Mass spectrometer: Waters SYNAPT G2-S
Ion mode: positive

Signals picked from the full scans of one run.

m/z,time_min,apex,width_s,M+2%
545.338,18.11,3.6e2,5,-
338.226,18.11,3.5e2,6,-
170.129,18.11,4.4e2,5,-
396.259,18.12,4.2e2,4,-
329.250,18.16,5.7e2,6,-
500.331,18.16,3.8e2,4,-
475.249,18.16,3.6e2,8,-
544.379,18.16,3.5e2,11,-
295.050,18.16,3.4e2,5,-
565.344,18.16,5.1e2,3,-
351.198,18.17,7.0e2,1,-
466.814,18.17,4.7e2,3,-
326.242,18.17,4.3e2,4,-
444.354,18.17,3.7e2,5,-
562.319,18.17,3.6e2,2,-
300.993,18.18,4.5e2,8,-
500.281,18.19,5.3e2,8,-
362.306,18.19,4.5e2,5,-
373.758,18.19,4.0e2,14,-
499.294,18.19,3.9e2,12,-
536.880,18.19,3.6e2,4,-
481.823,18.19,4.3e2,11,-
531.322,18.19,4.1e2,6,-
589.381,18.19,4.1e2,3,-
395.103,18.19,4.1e2,10,-
485.282,18.19,3.4e2,4,-
303.740,18.20,5.7e2,7,-
397.300,18.20,4.4e2,3,-
353.355,18.20,4.3e2,6,-
370.294,18.20,4.2e2,6,-
415.037,18.20,4.0e2,8,-
492.310,18.20,3.6e2,3,-
245.065,18.20,3.4e2,3,-
407.224,18.21,3.8e2,3,-
429.283,18.21,5.8e2,3,-
326.245,18.21,4.1e2,4,-
559.888,18.21,3.9e2,16,-
310.192,18.21,3.7e2,8,-
435.241,18.21,3.4e2,5,-
474.327,18.22,6.2e2,5,-
645.536,18.22,4.4e2,4,-
591.378,18.22,3.8e2,4,-
443.812,18.22,3.7e2,5,-
744.498,18.23,4.0e2,4,-
481.325,18.24,5.7e2,3,-
606.472,18.24,5.1e2,4,-
474.321,18.24,5.8e2,11,-
472.320,18.24,4.7e2,6,-
441.303,18.24,4.1e2,5,-
353.053,18.24,3.5e2,3,-
525.415,18.25,4.8e2,5,-
664.453,18.25,4.2e2,2,-
351.338,18.25,3.8e2,4,-
224.064,18.25,3.4e2,6,-
499.298,18.25,4.0e2,4,-
325.220,18.26,5.5e2,3,-
489.285,18.26,4.3e2,1,-
382.292,18.26,5.4e2,4,-
565.349,18.26,4.4e2,7,-
356.072,18.26,4.9e2,8,-
294.218,18.28,4.6e2,3,-
428.783,18.29,5.4e2,15,-
790.520,18.29,4.6e2,3,-
663.456,18.29,4.4e2,4,-
346.312,18.29,6.6e2,6,-
373.762,18.29,5.5e2,2,-
394.272,18.29,5.4e2,1,-
452.821,18.29,5.2e2,6,-
499.294,18.29,4.7e2,6,-
327.079,18.29,4.6e2,1,-
496.353,18.29,3.6e2,1,-
636.295,18.29,5.6e2,4,-
531.324,18.29,4.4e2,4,-
551.316,18.29,3.7e2,2,-
467.283,18.29,3.4e2,6,-
317.196,18.30,6.8e2,1,-
154.978,18.30,4.8e2,14,-
744.513,18.30,4.3e2,3,-
270.315,18.30,3.4e2,3,-
551.327,18.30,5.6e2,6,-
403.264,18.31,3.7e2,6,-
559.383,18.33,6.7e2,2,-
157.976,18.33,5.5e2,4,-
325.219,18.33,4.9e2,8,-
337.357,18.33,4.5e2,4,-
507.328,18.33,4.5e2,3,-
489.269,18.33,4.4e2,2,-
326.241,18.33,3.9e2,5,-
503.330,18.33,3.7e2,5,-
381.250,18.33,3.8e2,6,-
427.409,18.33,3.7e2,17,-
369.288,18.34,4.7e2,3,-
472.317,18.34,4.5e2,1,-
747.503,18.34,4.3e2,9,-
338.228,18.34,4.1e2,9,-
459.310,18.34,3.8e2,4,-
373.755,18.34,4.3e2,6,-
551.382,18.34,3.8e2,4,-
263.211,18.34,3.8e2,9,-
362.306,18.34,3.7e2,6,-
353.056,18.35,5.6e2,7,-
381.802,18.36,5.3e2,6,-
373.594,18.36,3.8e2,4,-
589.383,18.36,3.5e2,16,-
366.281,18.36,6.7e2,5,-
441.265,18.36,5.5e2,4,-
744.503,18.36,4.5e2,14,-
745.508,18.36,3.8e2,4,-
400.235,18.40,6.8e2,4,-
368.258,18.40,4.8e2,6,-
460.318,18.40,3.4e2,4,-
488.355,18.40,4.0e2,2,-
113.951,18.40,3.6e2,6,-
254.164,18.40,3.6e2,4,-
444.353,18.41,4.7e2,4,-
382.302,18.41,3.7e2,9,-
565.343,18.41,5.3e2,3,-
466.782,18.41,4.4e2,3,-
397.298,18.41,4.2e2,5,-
657.218,18.41,4.0e2,22,-
564.332,18.42,6.8e2,3,-
480.243,18.42,5.6e2,3,-
550.314,18.42,5.5e2,13,-
294.694,18.42,4.3e2,5,-
507.346,18.42,3.5e2,8,-
481.824,18.43,4.9e2,5,-
283.264,18.43,4.5e2,15,-
441.311,18.43,4.3e2,4,-
517.305,18.43,3.5e2,4,-
564.340,18.45,6.2e2,2,-
441.306,18.45,4.7e2,2,-
485.197,18.45,5.0e2,3,-
410.795,18.45,3.6e2,3,-
375.257,18.46,4.7e2,3,-
397.301,18.46,3.9e2,2,-
463.218,18.46,6.7e2,5,-
588.379,18.46,6.5e2,7,-
395.103,18.46,5.1e2,9,-
637.301,18.46,4.3e2,2,-
389.255,18.46,3.4e2,7,-
565.355,18.47,4.7e2,5,-
528.879,18.47,3.8e2,7,-
485.201,18.47,3.7e2,3,-
382.288,18.47,3.5e2,3,-
433.257,18.47,5.6e2,13,-
449.130,18.47,3.8e2,6,-
507.136,18.47,3.6e2,5,-
434.247,18.47,6.3e2,5,-
519.317,18.47,5.2e2,5,-
459.312,18.47,4.5e2,3,-
552.386,18.47,3.9e2,4,-
407.264,18.48,3.6e2,2,-
396.260,18.49,4.3e2,3,-
496.350,18.49,3.9e2,7,-
506.845,18.49,3.5e2,29,-
398.376,18.49,3.4e2,2,-
559.386,18.50,5.7e2,5,-
435.237,18.50,3.7e2,7,-
606.468,18.51,5.6e2,4,-
551.889,18.51,4.7e2,7,-
488.352,18.51,3.4e2,2,-
489.282,18.51,3.4e2,3,-
744.508,18.51,5.2e2,3,-
491.331,18.51,5.0e2,3,-
510.334,18.51,4.2e2,10,-
341.269,18.51,3.9e2,3,-
538.379,18.51,3.5e2,3,-
337.360,18.52,4.1e2,3,-
606.473,18.52,3.8e2,3,-
326.241,18.52,3.5e2,1,-
397.300,18.52,4.8e2,2,-
373.754,18.52,4.3e2,3,-
481.321,18.52,5.9e2,4,-
550.319,18.52,5.0e2,3,-
329.254,18.52,4.8e2,2,-
353.349,18.52,4.3e2,3,-
530.382,18.52,4.0e2,5,-
559.886,18.52,3.8e2,4,-
303.739,18.53,5.5e2,2,-
453.425,18.53,4.8e2,4,-
562.315,18.53,4.4e2,3,-
551.329,18.53,5.5e2,7,-
452.325,18.53,3.4e2,1,-
353.053,18.53,4.5e2,5,-
360.260,18.53,3.7e2,7,-
544.376,18.53,3.5e2,3,-
474.319,18.54,6.3e2,2,-
281.296,18.54,4.1e2,4,-
433.092,18.54,4.1e2,1,-
370.293,18.54,4.9e2,10,-
382.301,18.54,3.9e2,5,-
565.339,18.55,4.1e2,2,-
551.387,18.55,6.0e2,5,-
372.102,18.55,4.0e2,6,-
564.335,18.55,5.3e2,2,-
537.380,18.56,4.5e2,5,-
382.290,18.56,4.3e2,5,-
388.755,18.57,6.6e2,5,-
407.266,18.57,3.9e2,4,-
428.782,18.57,5.8e2,9,-
375.259,18.57,5.7e2,6,-
663.445,18.57,4.0e2,2,-
368.257,18.57,3.7e2,5,-
332.231,18.57,3.5e2,3,-
564.337,18.57,7.0e2,9,-
481.322,18.57,5.3e2,9,-
723.370,18.57,3.6e2,3,-
396.265,18.58,7.0e2,6,-
419.222,18.58,4.2e2,3,-
447.300,18.58,3.6e2,1,-
645.534,18.58,4.9e2,1,-
404.306,18.59,6.4e2,9,-
550.313,18.59,5.8e2,5,-
407.271,18.59,4.1e2,2,-
283.265,18.59,6.2e2,2,-
536.875,18.59,4.4e2,5,-
538.382,18.59,3.6e2,2,-
147.011,18.59,3.4e2,4,-
545.348,18.59,5.4e2,4,-
606.475,18.59,3.4e2,5,-
789.514,18.60,6.4e2,8,-
565.334,18.60,4.1e2,5,-
544.380,18.60,3.5e2,8,-
488.357,18.60,3.8e2,5,-
525.412,18.64,5.0e2,14,-
374.754,18.64,4.4e2,4,-
283.262,18.64,4.2e2,8,-
397.294,18.64,3.9e2,5,-
472.314,18.64,3.6e2,5,-
645.532,18.65,4.8e2,2,-
434.249,18.65,4.6e2,2,-
531.323,18.65,4.6e2,1,-
485.113,18.65,4.0e2,8,-
491.331,18.65,3.8e2,6,-
279.094,18.65,6.3e2,6,-
552.381,18.65,3.7e2,4,-
525.413,18.66,5.5e2,10,-
503.325,18.66,3.6e2,6,-
558.421,18.66,6.3e2,5,-
410.794,18.66,6.2e2,4,-
429.286,18.67,5.9e2,4,-
562.315,18.68,4.6e2,6,-
551.332,18.68,4.6e2,3,-
479.266,18.68,4.1e2,7,-
433.258,18.68,5.1e2,6,-
551.393,18.68,3.9e2,4,-
591.383,18.68,3.6e2,2,-
474.322,18.70,6.8e2,6,-
59.061,18.72,6.5e2,6,-
395.102,18.72,5.4e2,10,-
466.781,18.72,4.1e2,6,-
421.778,18.72,3.4e2,3,-
474.320,18.75,3.8e2,1,-
467.119,18.75,5.5e2,6,-
373.251,18.75,5.5e2,2,-
370.294,18.75,5.3e2,7,-
427.409,18.75,4.5e2,9,-
336.344,18.75,3.7e2,6,-
503.321,18.75,3.4e2,4,-
426.076,18.75,4.7e2,5,-
294.219,18.75,4.0e2,3,-
496.353,18.75,4.0e2,2,-
466.820,18.76,6.9e2,3,-
544.880,18.76,4.8e2,6,-
326.747,18.76,3.5e2,4,-
326.244,18.77,4.9e2,2,-
154.978,18.77,4.6e2,18,-
453.429,18.77,3.9e2,2,-
282.056,18.77,3.5e2,2,-
341.272,18.78,4.8e2,8,-
337.361,18.78,3.9e2,2,-
433.257,18.78,6.6e2,12,-
510.336,18.78,5.0e2,11,-
504.323,18.78,3.6e2,7,-
587.351,18.78,3.6e2,3,-
441.306,18.78,3.5e2,15,-
790.523,18.78,3.4e2,4,-
474.321,18.79,6.3e2,1,-
467.283,18.79,3.7e2,1,-
637.300,18.79,3.6e2,8,-
111.092,18.79,6.3e2,12,-
564.355,18.79,6.1e2,3,-
519.325,18.79,5.9e2,3,-
481.824,18.79,4.8e2,2,-
552.385,18.79,3.7e2,7,-
397.298,18.80,5.1e2,4,-
372.103,18.80,4.9e2,8,-
389.256,18.80,3.9e2,5,-
357.067,18.80,3.8e2,2,-
562.314,18.80,5.1e2,2,-
550.312,18.80,5.1e2,3,-
488.356,18.80,3.6e2,13,-
589.384,18.80,3.6e2,3,-
536.880,18.80,6.1e2,4,-
490.418,18.80,5.4e2,1,-
550.329,18.80,5.2e2,4,-
530.384,18.80,4.1e2,4,-
368.265,18.80,3.5e2,2,-
410.791,18.81,6.1e2,11,-
429.278,18.81,3.7e2,4,-
221.030,18.81,3.4e2,13,-
551.389,18.81,6.0e2,5,-
373.757,18.81,5.6e2,12,-
552.377,18.81,3.6e2,2,-
454.437,18.82,5.7e2,5,-
395.105,18.82,4.7e2,2,-
337.358,18.82,4.4e2,17,-
389.253,18.83,3.5e2,8,-
551.889,18.83,4.9e2,3,-
485.112,18.83,4.1e2,1,-
427.292,18.83,3.5e2,11,-
544.305,18.84,4.6e2,5,-
281.296,18.84,4.1e2,9,-
294.694,18.84,4.1e2,10,-
255.244,18.84,3.7e2,6,-
503.328,18.84,3.7e2,6,-
263.211,18.84,4.4e2,6,-
491.325,18.84,5.7e2,7,-
565.353,18.84,4.1e2,4,-
419.220,18.84,3.5e2,4,-
723.366,18.84,3.4e2,8,-
399.274,18.85,5.7e2,5,-
531.322,18.85,3.8e2,11,-
270.315,18.88,4.5e2,5,-
536.881,18.88,4.0e2,6,-
552.377,18.88,3.4e2,6,-
507.348,18.88,3.4e2,5,-
443.300,18.89,6.6e2,8,-
404.307,18.89,6.4e2,11,-
503.321,18.89,4.4e2,8,-
428.784,18.89,4.3e2,6,-
500.337,18.89,3.9e2,6,-
294.218,18.89,4.8e2,6,-
357.068,18.89,3.7e2,15,-
607.474,18.89,3.5e2,7,-
381.802,18.91,6.6e2,7,-
545.350,18.91,4.9e2,5,-
406.772,18.91,4.3e2,4,-
591.378,18.91,3.6e2,3,-
441.303,18.91,5.7e2,2,-
525.413,18.91,4.6e2,9,-
368.257,18.91,4.3e2,6,-
500.281,18.91,3.6e2,3,-
435.240,18.92,4.2e2,3,-
355.368,18.92,3.4e2,12,-
474.315,18.92,6.1e2,1,-
619.370,18.92,4.3e2,6,-
499.294,18.92,4.1e2,7,-
510.335,18.92,3.7e2,8,-
559.386,18.93,6.6e2,4,-
545.346,18.93,5.1e2,4,-
372.103,18.93,4.3e2,4,-
283.048,18.93,4.1e2,5,-
404.810,18.93,3.7e2,2,-
505.404,18.93,3.6e2,2,-
536.878,18.93,5.0e2,2,-
297.047,18.93,4.3e2,13,-
544.379,18.93,3.8e2,11,-
723.368,18.93,3.7e2,2,-
445.118,18.93,3.6e2,7,-
363.311,18.93,3.6e2,5,-
538.382,18.93,3.5e2,1,-
429.277,18.94,3.8e2,3,-
424.391,18.94,3.5e2,4,-
332.229,18.94,5.6e2,2,-
170.130,18.94,5.5e2,3,-
500.275,18.94,3.6e2,2,-
463.306,18.94,3.5e2,2,-
481.823,18.95,4.8e2,1,-
353.059,18.95,4.1e2,3,-
277.038,18.95,3.5e2,2,-
507.326,18.95,6.8e2,2,-
552.385,18.96,4.9e2,2,-
319.237,18.96,4.2e2,7,-
347.273,18.96,3.7e2,9,-
254.164,18.96,3.4e2,21,-
317.699,18.96,3.5e2,7,-
544.303,18.96,5.4e2,2,-
450.407,18.96,3.6e2,2,-
239.032,18.96,3.6e2,3,-
441.308,18.97,4.2e2,1,-
270.314,18.97,3.5e2,3,-
407.222,18.97,4.9e2,2,-
645.534,18.97,4.6e2,9,-
363.288,18.97,4.2e2,1,-
510.834,18.97,3.7e2,1,-
657.227,18.97,3.4e2,5,-
362.306,18.97,5.1e2,4,-
426.078,18.97,4.7e2,10,-
72.045,18.97,4.7e2,2,-
589.385,18.98,3.5e2,2,-
454.436,18.99,6.2e2,11,-
559.885,18.99,5.3e2,7,-
396.260,18.99,6.8e2,1,-
451.820,18.99,4.6e2,12,-
431.282,18.99,4.0e2,3,-
356.071,19.00,4.8e2,2,-
506.845,19.00,4.3e2,8,-
369.287,19.00,4.5e2,4,-
538.376,19.00,3.6e2,3,-
